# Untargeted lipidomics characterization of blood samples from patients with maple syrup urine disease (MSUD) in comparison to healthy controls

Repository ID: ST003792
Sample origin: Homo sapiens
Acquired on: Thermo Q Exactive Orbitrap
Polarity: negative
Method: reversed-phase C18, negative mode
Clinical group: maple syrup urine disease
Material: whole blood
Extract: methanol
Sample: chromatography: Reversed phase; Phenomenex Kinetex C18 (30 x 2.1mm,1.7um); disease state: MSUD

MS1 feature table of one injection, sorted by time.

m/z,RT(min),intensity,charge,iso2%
450.9542,0.22,3.5e5,-,-
149.0446,0.22,3.3e5,-,-
203.0207,0.22,3.0e5,-,-
245.0488,0.22,2.4e5,-,-
269.0885,0.24,5.8e6,-,-
188.0454,0.24,1.5e6,-,-
135.0302,0.24,1.4e6,-,-
264.9523,0.24,1.3e6,-,-
448.9884,0.24,9.4e5,-,-
154.0613,0.24,8.4e5,-,-
433.0129,0.24,7.9e5,-,-
286.9347,0.24,5.3e5,-,-
161.0447,0.24,4.3e5,-,-
376.9456,0.24,3.6e5,-,-
229.0579,0.24,3.4e5,-,-
360.9717,0.24,2.7e5,-,-
166.9743,0.24,2.2e5,-,-
156.9900,0.26,1.4e7,1,15
130.0862,0.26,7.9e6,1,-
212.0903,0.26,4.1e6,-,-
228.0643,0.26,2.5e6,-,-
171.0268,0.26,1.6e6,-,-
239.0774,0.26,1.5e6,-,-
164.0709,0.26,1.2e6,-,-
132.9453,0.26,1.2e6,-,-
312.9269,0.26,9.4e5,-,-
187.0009,0.26,7.4e5,-,-
211.0586,0.26,6.9e5,-,-
198.0744,0.26,6.8e5,-,-
223.0822,0.26,6.6e5,-,-
203.0822,0.26,6.1e5,-,-
227.0327,0.26,4.4e5,-,-
214.0485,0.26,4.4e5,-,-
246.0750,0.26,4.3e5,-,-
314.9243,0.26,3.8e5,-,-
464.9632,0.26,3.8e5,-,-
178.9720,0.26,3.8e5,-,-
194.9460,0.26,3.7e5,-,-
476.9339,0.26,3.2e5,-,-
494.9049,0.26,3.1e5,-,-
403.0004,0.28,1.5e6,1,-
305.0235,0.28,1.0e6,1,-
410.9037,0.28,1.0e6,-,-
508.8809,0.28,8.5e5,1,58
328.9009,0.28,8.2e5,-,-
426.8778,0.28,7.1e5,-,-
492.9074,0.28,6.8e5,-,-
590.8844,0.28,6.6e5,-,-
412.9016,0.28,5.7e5,-,-
688.8612,0.28,4.9e5,-,-
608.8568,0.28,4.9e5,-,-
314.9061,0.28,4.8e5,-,-
506.0221,0.28,4.5e5,-,-
582.9806,0.28,4.5e5,-,-
408.0451,0.28,4.4e5,-,-
592.8824,0.28,4.0e5,-,-
428.8753,0.28,3.7e5,-,-
330.8983,0.28,3.5e5,-,-
485.0036,0.28,3.4e5,-,-
574.9107,0.28,3.4e5,-,-
330.8800,0.28,3.3e5,-,-
387.0267,0.28,3.3e5,-,-
672.8875,0.28,3.0e5,-,-
458.9668,0.28,3.0e5,-,-
412.8832,0.28,2.9e5,-,-
396.9094,0.28,2.8e5,-,-
690.8614,0.28,2.6e5,-,-
788.8383,0.28,2.6e5,-,-
770.8643,0.28,2.5e5,-,-
868.8412,0.28,2.4e5,-,-
156.9898,0.30,2.7e7,1,8
141.0157,0.30,2.3e7,1,1
434.9482,0.30,6.5e6,1,22
336.9714,0.30,6.3e6,1,13
352.9452,0.30,4.8e6,1,24
418.9745,0.30,4.3e6,1,13
450.9223,0.30,4.2e6,1,27
238.9938,0.30,3.9e6,1,8
532.9253,0.30,3.6e6,1,29
320.9973,0.30,3.4e6,1,8
516.9513,0.30,3.1e6,1,24
630.9025,0.30,2.5e6,1,31
254.9679,0.30,2.5e6,1,15
614.9285,0.30,2.3e6,1,30
223.0198,0.30,2.1e6,1,-
548.8993,0.30,1.8e6,-,-
712.9057,0.30,1.4e6,-,-
500.9777,0.30,1.3e6,1,16
728.8796,0.30,1.2e6,1,45
598.9547,0.30,1.2e6,1,29
646.8764,0.30,1.0e6,1,45
392.9379,0.30,9.3e5,-,-
696.9318,0.30,8.4e5,-,-
490.9148,0.30,8.3e5,-,-
810.8827,0.30,7.8e5,1,60
670.8377,0.30,6.8e5,-,-
550.8972,0.30,6.8e5,1,-
474.9406,0.30,6.8e5,-,-
752.8409,0.30,6.8e5,-,-
654.8640,0.30,6.7e5,-,-
